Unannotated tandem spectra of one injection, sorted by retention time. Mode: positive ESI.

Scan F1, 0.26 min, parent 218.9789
80.9307(13)  82.0541(9)  82.9264(100)  85.0076(10)  90.9566(57)  116.0254(10)  128.8976(8)  130.0566(5)  144.0696(10)  145.0720(7)  159.0206(14)  159.9959(35)  160.0328(11)  162.0144(69)  162.1360(5)  163.0200(12)  177.0211(6)  202.9398(15)  203.0133(40)  217.0533(15)  218.9755(4)

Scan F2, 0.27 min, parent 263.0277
80.9299(13)  82.9268(15)  83.0043(2)  134.9742(4)  148.9883(3)  203.0088(100)  204.0118(9)

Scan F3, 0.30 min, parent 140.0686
79.0215(12)  80.0211(3)  80.9478(100)  82.9449(16)  83.0221(5)  96.0740(3)  112.0403(3)  121.0395(3)  140.0689(42)

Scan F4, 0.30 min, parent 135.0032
74.9901(4)  87.0298(6)  135.0036(100)

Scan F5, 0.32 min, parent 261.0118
80.9479(100)  82.9450(22)  132.1047(2)  135.0032(3)  143.0320(2)  149.0182(2)  198.1147(2)  203.0535(59)  221.0597(3)  226.0399(3)

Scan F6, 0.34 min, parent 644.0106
112.8949(3)  135.0032(2)  149.0211(3)  157.0844(5)  164.0320(3)  164.9210(10)  169.0591(4)  174.0122(3)  176.0649(11)  191.0379(4)  203.0523(30)  221.0091(3)  222.8822(2)  226.0436(7)  228.0405(2)  233.0528(4)  238.9511(4)  254.8248(4)  259.8246(3)  282.8391(4)  284.0046(3)  284.8298(2)  347.0256(3)  370.7566(2)  376.7360(2)  383.1151(2)  463.8129(3)  644.0115(100)

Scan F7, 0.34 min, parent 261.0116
80.9475(100)  82.9449(13)  83.0218(4)  104.0910(2)  118.0882(3)  132.0662(2)  135.0049(20)  140.0304(5)  149.0176(5)  172.0370(2)  201.0536(2)  203.0094(2)  203.0531(73)  204.0561(4)  216.1247(3)  226.0520(3)

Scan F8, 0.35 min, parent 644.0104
120.9849(1)  135.0019(5)  154.0856(2)  162.0513(3)  164.9221(2)  174.0573(2)  176.0651(3)  178.0260(1)  194.0200(2)  196.0325(1)  196.8721(2)  203.0555(13)  205.0642(2)  210.0534(2)  226.0398(2)  228.8602(2)  235.9807(2)  256.8102(1)  280.8350(3)  292.9446(2)  316.7783(2)  346.0435(1)  364.8990(2)  372.7446(1)  388.9580(1)  462.9769(2)  581.7712(2)  644.0107(100)

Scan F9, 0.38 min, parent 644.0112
135.0062(2)  149.0162(3)  164.9197(2)  169.0584(1)  176.0656(1)  191.0392(2)  191.0765(2)  194.9602(1)  203.0541(11)  210.0600(1)  220.9915(1)  238.9519(1)  244.0430(1)  250.9611(1)  256.8208(2)  277.0859(1)  282.8363(2)  294.9294(1)  338.9171(1)  346.0452(2)  368.8727(1)  374.0386(1)  403.9976(1)  462.0333(1)  464.8276(2)  490.9730(1)  539.0875(1)  644.0123(100)

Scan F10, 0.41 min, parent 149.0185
77.0032(5)  80.9461(4)  82.9457(4)  84.0447(10)  84.9599(13)  85.0490(6)  87.0241(4)  87.9995(7)  90.9751(6)  92.0340(6)  102.0574(8)  103.0404(5)  103.0556(11)  104.0541(28)  104.9930(14)  130.0475(10)  131.0552(2)  132.0499(6)  133.0316(16)  134.0376(4)  149.0188(100)

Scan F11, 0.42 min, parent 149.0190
80.9481(12)  81.1055(4)  84.0433(25)  84.9599(8)  87.0235(7)  102.0570(30)  103.0545(7)  104.9941(5)  130.0484(6)  130.9646(5)  131.0490(5)  132.8416(6)  133.0351(19)  146.9957(6)  149.0180(100)

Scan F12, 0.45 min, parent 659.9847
149.0185(44)  151.0559(18)  159.0364(16)  174.0577(26)  176.0661(19)  198.8539(17)  201.0988(16)  203.0530(100)  204.0596(25)  210.0506(18)  219.0314(25)  240.9750(17)  249.0798(16)  258.8211(19)  298.0089(17)  316.7791(16)  338.9189(19)  372.0755(19)  392.0358(16)  418.9718(17)  419.0327(16)  456.8296(16)  464.8748(16)  558.0677(16)  586.9656(17)  595.9357(17)  604.9232(19)  659.9866(25)

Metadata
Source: Homo sapiens
Instrument: maXis 4G
Preparation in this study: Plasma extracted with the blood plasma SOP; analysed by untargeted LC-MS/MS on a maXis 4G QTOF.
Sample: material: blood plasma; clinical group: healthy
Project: Nobel twin study blood plasma
Tags: blood, serum, twins, NAFLD, Cirrhosis
